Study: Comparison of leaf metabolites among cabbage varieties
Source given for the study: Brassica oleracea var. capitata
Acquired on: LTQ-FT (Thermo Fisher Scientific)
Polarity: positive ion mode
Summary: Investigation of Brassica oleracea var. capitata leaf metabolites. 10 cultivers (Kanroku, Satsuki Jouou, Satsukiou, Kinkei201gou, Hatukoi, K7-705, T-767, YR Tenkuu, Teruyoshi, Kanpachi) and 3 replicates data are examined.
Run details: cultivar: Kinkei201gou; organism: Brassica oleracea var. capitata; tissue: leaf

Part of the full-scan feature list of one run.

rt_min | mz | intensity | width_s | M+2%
29.68 | 223.504 | 1.3e4 | 27 | -
29.71 | 724.491 | 1.0e4 | 33 | -
29.76 | 381.035 | 3.0e4 | 23 | -
29.76 | 382.029 | 2.4e4 | 70 | -
29.76 | 1124.601 | 9.1e3 | 16 | -
29.79 | 376.042 | 4.8e4 | 243 | 103
29.79 | 224.185 | 1.9e4 | 16 | -
29.82 | 324.207 | 7.9e3 | 8 | -
29.85 | 469.348 | 1.4e4 | 58 | -
29.85 | 267.236 | 8.0e3 | 35 | -
29.85 | 819.415 | 7.7e3 | 12 | -
29.88 | 309.997 | 1.2e4 | 8 | -
29.92 | 380.022 | 2.4e4 | 1019 | -
29.92 | 811.901 | 1.1e4 | 23 | -
29.92 | 608.267 | 9.2e3 | 35 | -
29.95 | 224.185 | 1.3e4 | 15 | -
29.95 | 199.029 | 1.1e4 | 18 | -
30.00 | 541.614 | 9.1e3 | 20 | -
30.03 | 540.946 | 6.0e4 | 315 | -
30.03 | 609.270 | 5.5e4 | 762 | -
30.06 | 266.232 | 4.4e4 | 29 | -
30.06 | 551.351 | 3.0e4 | 54 | -
30.06 | 702.506 | 1.1e4 | 52 | -
30.06 | 379.043 | 1.0e4 | 19 | -
30.06 | 609.233 | 7.5e3 | 83 | -
30.10 | 309.997 | 1.3e4 | 36 | -
30.13 | 610.296 | 1.4e4 | 25 | -
30.13 | 324.207 | 9.4e3 | 33 | -
30.13 | 1102.740 | 9.2e3 | 17 | -
30.16 | 381.035 | 3.9e4 | 31 | -
30.19 | 224.185 | 1.5e4 | 25 | -
30.19 | 198.185 | 1.1e4 | 64 | -
30.19 | 540.603 | 1.0e4 | 42 | -
30.19 | 819.413 | 9.8e3 | 33 | -
30.19 | 811.878 | 9.0e3 | 91 | -
30.24 | 626.278 | 1.0e4 | 19 | -
30.27 | 470.357 | 3.7e4 | 165 | -
30.27 | 1119.768 | 8.1e3 | 36 | -
30.34 | 726.507 | 1.4e4 | 24 | -
30.37 | 224.186 | 1.7e4 | 36 | -
30.37 | 843.454 | 1.3e4 | 36 | -
30.37 | 378.017 | 7.3e3 | 105 | -
30.48 | 1101.618 | 1.5e4 | 57 | -
30.48 | 1104.705 | 9.6e3 | 12 | -
30.51 | 541.281 | 2.7e4 | 23 | -
30.51 | 1146.752 | 1.1e4 | 92 | -
30.58 | 812.417 | 1.4e4 | 66 | -
30.58 | 309.997 | 1.3e4 | 16 | -
30.61 | 266.232 | 4.6e4 | 43 | -
30.61 | 382.029 | 1.7e4 | 10 | -
30.64 | 379.043 | 1.0e4 | 37 | -
30.67 | 551.853 | 1.9e4 | 210 | -
30.72 | 1123.720 | 8.5e3 | 14 | -
30.75 | 241.074 | 1.3e4 | 58 | -
30.78 | 381.035 | 3.2e4 | 29 | -
30.82 | 308.000 | 1.8e4 | 41 | -
30.82 | 376.021 | 8.0e3 | 21 | -
30.88 | 142.097 | 8.7e3 | 17 | -
30.96 | 811.919 | 3.8e4 | 576 | -
30.96 | 1119.801 | 7.6e3 | 23 | -
30.99 | 844.456 | 8.9e3 | 24 | -
31.02 | 244.191 | 2.9e4 | 6 | -
31.02 | 249.206 | 1.7e4 | 22 | -
31.02 | 702.506 | 1.1e4 | 29 | -
31.02 | 1119.766 | 9.1e3 | 22 | -
31.02 | 223.502 | 8.1e3 | 27 | -
31.05 | 266.232 | 4.7e4 | 16 | -
31.05 | 381.035 | 3.2e4 | 23 | -
31.05 | 1141.656 | 9.9e3 | 38 | -
31.05 | 810.954 | 8.3e3 | 86 | -
31.09 | 198.185 | 1.4e4 | 72 | -
31.09 | 540.604 | 1.3e4 | 34 | -
31.12 | 693.448 | 1.1e4 | 32 | -
31.17 | 376.042 | 4.8e4 | 15 | -
31.17 | 391.284 | 8.8e3 | 29 | -
31.23 | 199.029 | 1.1e4 | 31 | -
31.26 | 379.029 | 1.4e4 | 167 | -
31.30 | 811.904 | 1.5e4 | 14 | -
31.30 | 1124.600 | 1.2e4 | 89 | -
31.30 | 559.341 | 8.6e3 | 30 | -
31.33 | 551.853 | 2.1e4 | 62 | -
31.33 | 309.997 | 1.5e4 | 100 | -
31.33 | 812.420 | 9.3e3 | 8 | -
31.36 | 834.520 | 1.0e4 | 14 | -
31.36 | 1101.764 | 7.9e3 | 35 | -
31.36 | 239.212 | 7.8e3 | 23 | -
31.39 | 702.506 | 1.0e4 | 17 | -
31.39 | 1126.686 | 9.0e3 | 52 | -
31.43 | 382.029 | 2.2e4 | 21 | -
31.43 | 249.206 | 1.7e4 | 24 | -
31.43 | 1102.620 | 9.2e3 | 22 | -
31.46 | 381.035 | 3.0e4 | 19 | -
31.46 | 224.185 | 1.7e4 | 23 | -
31.46 | 142.097 | 1.3e4 | 25 | -
31.49 | 315.092 | 1.1e4 | 61 | -
31.49 | 540.928 | 1.1e4 | 59 | -
31.52 | 223.507 | 1.4e4 | 50 | -
31.52 | 610.296 | 1.3e4 | 27 | -
31.52 | 612.289 | 1.1e4 | 104 | -
31.55 | 469.348 | 1.0e4 | 23 | -
31.62 | 609.291 | 4.9e4 | 944 | -
31.65 | 811.440 | 8.3e3 | 35 | -
31.71 | 381.035 | 3.4e4 | 17 | -
31.71 | 379.044 | 9.1e3 | 46 | -
31.75 | 540.938 | 1.3e4 | 35 | -
31.78 | 382.029 | 2.7e4 | 27 | -
31.78 | 224.185 | 2.1e4 | 10 | -
31.78 | 641.270 | 1.6e4 | 112 | -
31.81 | 315.093 | 1.3e4 | 42 | -
31.84 | 308.000 | 1.8e4 | 65 | -
31.84 | 324.207 | 7.8e3 | 15 | -
31.84 | 707.432 | 7.4e3 | 23 | -
31.88 | 378.039 | 4.9e4 | 54 | -
31.88 | 266.233 | 4.0e4 | 12 | -
31.88 | 198.185 | 1.1e4 | 10 | -
31.91 | 381.035 | 2.8e4 | 8 | -
31.94 | 142.097 | 9.9e3 | 19 | -
32.00 | 376.042 | 4.9e4 | 103 | -
32.00 | 380.038 | 1.4e4 | 29 | -
32.00 | 811.902 | 1.3e4 | 32 | -
32.00 | 1123.753 | 7.4e3 | 23 | -
32.06 | 626.277 | 8.8e3 | 9 | -
32.10 | 435.155 | 1.9e4 | 8 | -
32.10 | 1004.500 | 1.3e4 | 15 | -
32.10 | 686.483 | 1.0e4 | 49 | -
32.10 | 726.345 | 8.3e3 | 27 | -
32.13 | 710.484 | 8.6e3 | 38 | -
32.16 | 241.074 | 1.5e4 | 36 | -
32.16 | 142.097 | 1.3e4 | 21 | -
32.19 | 551.853 | 1.7e4 | 31 | -
32.22 | 381.035 | 2.9e4 | 19 | -
32.22 | 382.029 | 2.3e4 | 12 | -
32.22 | 224.185 | 1.5e4 | 31 | -
32.26 | 559.341 | 8.0e3 | 27 | -
32.29 | 819.416 | 1.1e4 | 49 | -
32.29 | 540.604 | 9.9e3 | 21 | -
32.32 | 381.035 | 2.7e4 | 8 | -
32.32 | 811.877 | 9.4e3 | 67 | -
32.32 | 199.029 | 8.4e3 | 13 | -
32.32 | 728.364 | 7.7e3 | 27 | -
32.35 | 495.114 | 1.8e4 | 40 | -
32.35 | 728.367 | 9.6e3 | 15 | -
32.38 | 610.274 | 1.6e4 | 19 | -
32.38 | 376.021 | 7.6e3 | 116 | -
32.42 | 267.236 | 8.9e3 | 48 | -
32.45 | 343.295 | 4.1e4 | 8 | -
32.45 | 607.264 | 2.7e4 | 109 | -
32.45 | 308.000 | 1.7e4 | 13 | -
32.45 | 1126.687 | 9.4e3 | 61 | -
32.48 | 541.281 | 2.7e4 | 28 | -
32.48 | 380.039 | 1.6e4 | 13 | -
32.48 | 810.453 | 9.9e3 | 53 | -
32.51 | 224.185 | 1.7e4 | 28 | -
32.51 | 309.997 | 1.3e4 | 9 | -
32.54 | 381.035 | 2.9e4 | 11 | -
32.54 | 249.206 | 1.8e4 | 23 | -
32.54 | 1120.661 | 7.7e3 | 17 | -
32.57 | 551.351 | 2.7e4 | 34 | -
32.64 | 382.029 | 2.2e4 | 29 | -
32.67 | 381.035 | 3.2e4 | 9 | -
32.67 | 1101.735 | 1.1e4 | 17 | -
32.67 | 266.235 | 8.6e3 | 31 | -
32.73 | 380.039 | 1.8e4 | 15 | -
32.73 | 540.622 | 7.6e3 | 25 | -
32.76 | 612.289 | 9.6e3 | 8 | -
32.80 | 551.852 | 1.7e4 | 14 | -
32.83 | 224.185 | 1.5e4 | 47 | -
32.83 | 834.907 | 1.1e4 | 10 | -
32.83 | 1104.705 | 1.1e4 | 96 | -
32.83 | 852.561 | 1.0e4 | 27 | -
32.86 | 308.000 | 1.9e4 | 25 | -
32.86 | 545.943 | 9.6e3 | 27 | -
32.89 | 266.232 | 5.1e4 | 89 | -
32.89 | 381.035 | 3.3e4 | 12 | -
32.89 | 541.280 | 1.9e4 | 19 | -
32.89 | 710.484 | 1.4e4 | 13 | -
32.89 | 818.897 | 8.6e3 | 29 | -
32.92 | 249.206 | 1.4e4 | 13 | -
32.92 | 469.348 | 1.1e4 | 42 | -
32.92 | 1124.601 | 9.6e3 | 38 | -
32.95 | 728.365 | 8.5e3 | 27 | -
32.99 | 834.407 | 1.2e4 | 21 | -
32.99 | 540.604 | 9.2e3 | 19 | -
33.02 | 378.039 | 5.0e4 | 26 | -
33.05 | 249.206 | 1.4e4 | 8 | -
33.05 | 727.509 | 1.2e4 | 62 | -
33.08 | 612.208 | 2.4e4 | 146 | -
33.08 | 843.454 | 1.6e4 | 47 | -
33.08 | 142.097 | 1.3e4 | 21 | -
33.08 | 235.173 | 9.1e3 | 27 | -
33.11 | 266.227 | 8.5e3 | 19 | -
33.14 | 610.273 | 2.2e4 | 36 | -
33.14 | 608.267 | 1.2e4 | 73 | -
33.14 | 780.554 | 1.1e4 | 47 | -
33.14 | 1104.705 | 9.8e3 | 30 | -
33.14 | 540.927 | 8.3e3 | 40 | -
33.17 | 834.520 | 1.4e4 | 11 | -
33.21 | 541.281 | 2.4e4 | 28 | -
33.21 | 610.296 | 1.5e4 | 13 | -
33.21 | 686.483 | 1.0e4 | 19 | -
33.21 | 726.377 | 7.8e3 | 17 | -
33.24 | 198.185 | 1.1e4 | 80 | -
33.27 | 611.265 | 8.3e3 | 26 | -
33.30 | 309.997 | 2.0e4 | 11 | -
33.30 | 852.560 | 1.8e4 | 9 | -
33.30 | 235.186 | 7.6e3 | 17 | -
33.33 | 308.000 | 1.6e4 | 11 | -
33.33 | 836.537 | 1.1e4 | 40 | -
33.33 | 223.504 | 9.3e3 | 19 | -
33.36 | 316.284 | 3.9e4 | 6 | -
33.36 | 818.396 | 1.0e4 | 25 | -
33.36 | 579.270 | 7.8e3 | 13 | -
33.39 | 381.035 | 3.4e4 | 42 | -
33.39 | 241.074 | 1.2e4 | 25 | -
33.39 | 612.289 | 1.2e4 | 47 | -
33.49 | 382.029 | 2.7e4 | 40 | -
33.52 | 198.185 | 9.7e3 | 21 | -
33.52 | 812.416 | 9.5e3 | 15 | -
33.55 | 376.021 | 8.8e3 | 21 | -
33.62 | 611.216 | 8.1e3 | 8 | -
33.65 | 1123.718 | 1.3e4 | 109 | -
33.71 | 224.185 | 1.1e4 | 15 | -
33.71 | 812.422 | 1.0e4 | 15 | -
33.71 | 377.046 | 9.7e3 | 89 | -
33.71 | 223.504 | 8.1e3 | 31 | -
33.74 | 381.035 | 3.5e4 | 13 | -
33.74 | 1102.621 | 1.2e4 | 137 | -
33.74 | 726.377 | 8.2e3 | 19 | -
33.77 | 541.281 | 3.4e4 | 33 | -
33.77 | 709.445 | 8.1e3 | 15 | -
33.80 | 382.029 | 2.6e4 | 20 | -
33.80 | 380.038 | 1.8e4 | 28 | -
33.80 | 249.206 | 1.8e4 | 58 | -
33.80 | 834.407 | 9.3e3 | 22 | -
33.83 | 316.282 | 4.1e4 | 11 | -
33.83 | 316.278 | 3.2e4 | 9 | -
33.83 | 142.097 | 1.1e4 | 47 | -
33.83 | 711.496 | 1.1e4 | 47 | -
33.86 | 675.265 | 3.0e4 | 7 | -
33.86 | 224.185 | 1.1e4 | 11 | -
33.86 | 198.185 | 8.8e3 | 28 | -
33.89 | 671.464 | 9.3e3 | 20 | -
33.92 | 610.273 | 1.6e4 | 13 | -
33.92 | 819.414 | 9.7e3 | 13 | -
33.95 | 266.232 | 4.8e4 | 65 | -
33.95 | 469.339 | 1.1e4 | 144 | -
33.95 | 833.500 | 8.0e3 | 26 | -
33.95 | 811.876 | 7.7e3 | 30 | -
33.98 | 1120.728 | 6.0e4 | 785 | -
33.98 | 382.029 | 2.1e4 | 9 | -
33.98 | 308.000 | 2.0e4 | 43 | -
34.02 | 726.345 | 1.3e4 | 20 | -
34.02 | 1124.722 | 1.0e4 | 30 | -
34.02 | 223.505 | 8.5e3 | 17 | -
34.05 | 378.049 | 7.3e3 | 26 | -
34.08 | 241.074 | 1.5e4 | 33 | -
34.11 | 142.097 | 1.0e4 | 31 | -
34.14 | 695.464 | 1.3e4 | 77 | -
34.14 | 1102.618 | 1.1e4 | 111 | -
34.17 | 315.093 | 1.4e4 | 33 | -
34.17 | 267.236 | 1.0e4 | 19 | -
34.20 | 224.185 | 1.4e4 | 19 | -
34.20 | 376.020 | 8.6e3 | 73 | -
34.23 | 1119.766 | 9.9e3 | 46 | -
34.23 | 559.341 | 7.9e3 | 13 | -
34.30 | 382.029 | 2.5e4 | 21 | -
34.30 | 1495.791 | 1.4e4 | 40 | -
34.30 | 811.903 | 1.1e4 | 13 | -
34.30 | 811.440 | 7.6e3 | 21 | -
34.33 | 551.351 | 2.9e4 | 28 | -
34.33 | 224.185 | 1.5e4 | 38 | -
34.33 | 596.392 | 1.0e4 | 28 | -
34.33 | 612.289 | 8.9e3 | 36 | -
34.33 | 469.361 | 7.7e3 | 11 | -
34.36 | 315.093 | 1.1e4 | 13 | -
34.36 | 728.523 | 1.1e4 | 47 | -
34.36 | 819.415 | 1.0e4 | 9 | -
34.39 | 601.350 | 1.2e4 | 43 | -
34.39 | 812.419 | 1.1e4 | 19 | -
34.39 | 726.493 | 7.7e3 | 11 | -
34.42 | 223.505 | 1.4e4 | 43 | -
34.42 | 1146.754 | 1.3e4 | 22 | -
34.42 | 727.328 | 9.0e3 | 80 | -
34.45 | 376.043 | 4.9e4 | 15 | -
34.45 | 378.017 | 8.8e3 | 164 | -
34.45 | 376.287 | 8.2e3 | 19 | -
34.48 | 309.997 | 2.0e4 | 67 | -
34.48 | 308.000 | 1.9e4 | 30 | -
34.48 | 1104.705 | 1.2e4 | 38 | -
34.48 | 142.097 | 9.9e3 | 28 | -
34.52 | 481.674 | 2.0e4 | 9 | -
34.52 | 380.038 | 1.9e4 | 32 | -
34.52 | 223.503 | 7.8e3 | 23 | -
34.55 | 382.029 | 2.6e4 | 11 | -
34.55 | 545.942 | 1.1e4 | 19 | -
34.55 | 834.408 | 9.0e3 | 23 | -
34.55 | 709.449 | 8.0e3 | 19 | -
34.58 | 315.093 | 1.3e4 | 13 | -
34.58 | 727.510 | 1.3e4 | 58 | -
34.61 | 726.378 | 9.1e3 | 25 | -
34.64 | 382.029 | 2.4e4 | 13 | -
34.64 | 610.274 | 1.6e4 | 25 | -
34.67 | 381.035 | 3.7e4 | 17 | -
34.67 | 625.275 | 2.5e4 | 535 | -
34.67 | 249.206 | 2.1e4 | 32 | -
34.73 | 315.092 | 1.3e4 | 8 | -
34.73 | 1119.766 | 9.0e3 | 64 | -
34.73 | 143.118 | 8.7e3 | 17 | -
34.73 | 812.422 | 8.5e3 | 15 | -
34.77 | 228.195 | 2.2e4 | 14 | -
34.77 | 308.000 | 2.1e4 | 17 | -
34.77 | 819.414 | 9.8e3 | 30 | -
34.80 | 1126.687 | 1.3e4 | 29 | -
34.80 | 811.902 | 1.2e4 | 19 | -
34.83 | 380.039 | 1.7e4 | 27 | -
34.83 | 315.092 | 1.5e4 | 10 | -
34.83 | 728.366 | 1.3e4 | 90 | -
34.83 | 632.364 | 1.3e4 | 19 | -
34.83 | 703.509 | 9.3e3 | 54 | -
34.90 | 609.291 | 4.7e4 | 34 | -
34.90 | 540.593 | 1.1e4 | 57 | -
34.93 | 811.919 | 3.7e4 | 231 | -
34.93 | 853.563 | 8.0e3 | 15 | -
34.96 | 228.196 | 3.8e4 | 15 | -
34.96 | 308.000 | 1.8e4 | 18 | -
34.96 | 315.093 | 1.6e4 | 18 | -
34.96 | 726.345 | 1.4e4 | 25 | -
35.02 | 241.074 | 1.1e4 | 32 | -
35.05 | 318.293 | 3.6e4 | 9 | -
35.05 | 382.029 | 2.5e4 | 20 | -
35.05 | 198.185 | 1.2e4 | 88 | -
35.05 | 609.236 | 8.8e3 | 53 | -
35.08 | 541.614 | 1.3e4 | 15 | -
35.08 | 142.097 | 9.8e3 | 28 | -
35.08 | 391.284 | 8.7e3 | 22 | -
35.11 | 811.440 | 7.7e3 | 20 | -
35.14 | 834.409 | 1.1e4 | 17 | -
35.14 | 1125.606 | 7.8e3 | 17 | -
35.20 | 610.274 | 1.8e4 | 34 | -
35.20 | 595.472 | 8.2e3 | 15 | -
35.23 | 611.287 | 4.7e4 | 1266 | -
35.23 | 235.174 | 9.8e3 | 60 | -
35.23 | 812.421 | 9.0e3 | 43 | -
35.23 | 378.018 | 8.6e3 | 30 | -
35.27 | 469.353 | 5.9e4 | 17 | -
35.27 | 381.035 | 3.8e4 | 35 | -
35.27 | 545.943 | 1.2e4 | 13 | -
35.30 | 726.345 | 1.3e4 | 19 | -
35.33 | 249.206 | 1.8e4 | 30 | -
35.33 | 315.093 | 1.6e4 | 23 | -
35.33 | 610.296 | 1.4e4 | 26 | -
35.33 | 810.955 | 8.0e3 | 15 | -
35.36 | 685.468 | 9.0e3 | 11 | -
35.39 | 235.184 | 2.4e4 | 6 | -
35.39 | 540.622 | 8.1e3 | 13 | -
35.42 | 540.927 | 1.2e4 | 34 | -
35.42 | 235.185 | 7.4e3 | 10 | -
35.45 | 405.197 | 1.0e4 | 11 | -
35.45 | 377.047 | 8.7e3 | 28 | -
35.52 | 551.351 | 3.7e4 | 73 | -
35.52 | 693.449 | 1.9e4 | 64 | -
35.52 | 707.433 | 1.3e4 | 90 | -
35.52 | 223.504 | 8.1e3 | 13 | -
35.55 | 224.185 | 1.6e4 | 43 | -
35.58 | 579.365 | 3.6e4 | 123 | -
35.58 | 833.500 | 1.1e4 | 53 | -
35.58 | 241.074 | 9.2e3 | 21 | -
35.58 | 726.377 | 8.8e3 | 21 | -
35.58 | 709.497 | 7.6e3 | 23 | -
35.61 | 381.035 | 3.7e4 | 17 | -
35.65 | 724.458 | 8.1e3 | 19 | -
35.68 | 315.092 | 1.7e4 | 15 | -
35.68 | 811.876 | 8.0e3 | 45 | -
35.71 | 696.468 | 7.4e3 | 12 | -
35.74 | 1133.742 | 1.9e4 | 72 | -
35.74 | 811.902 | 1.2e4 | 24 | -
35.78 | 382.029 | 2.7e4 | 31 | -
35.78 | 833.500 | 1.2e4 | 18 | -
35.81 | 540.622 | 8.8e3 | 14 | -
35.84 | 573.488 | 1.3e4 | 79 | -
35.84 | 612.289 | 1.3e4 | 22 | -
35.84 | 811.440 | 1.0e4 | 16 | -
35.84 | 1119.768 | 8.5e3 | 10 | -
35.88 | 376.042 | 6.0e4 | 68 | -
35.88 | 308.000 | 2.4e4 | 52 | -
35.88 | 249.206 | 2.3e4 | 8 | -
35.88 | 597.487 | 1.3e4 | 34 | -
35.88 | 609.237 | 1.1e4 | 43 | -
35.88 | 707.480 | 7.9e3 | 45 | -
35.91 | 381.035 | 3.4e4 | 18 | -
35.91 | 608.267 | 1.0e4 | 68 | -
35.94 | 515.321 | 1.9e4 | 10 | -
35.94 | 1119.649 | 1.7e4 | 256 | -
35.98 | 249.206 | 2.5e4 | 12 | -
35.98 | 659.364 | 2.3e4 | 10 | -
36.01 | 843.455 | 1.6e4 | 36 | -
36.01 | 1118.764 | 1.5e4 | 38 | -
36.01 | 380.041 | 1.3e4 | 30 | -
36.01 | 609.236 | 8.9e3 | 18 | -
36.04 | 780.554 | 1.5e4 | 48 | -
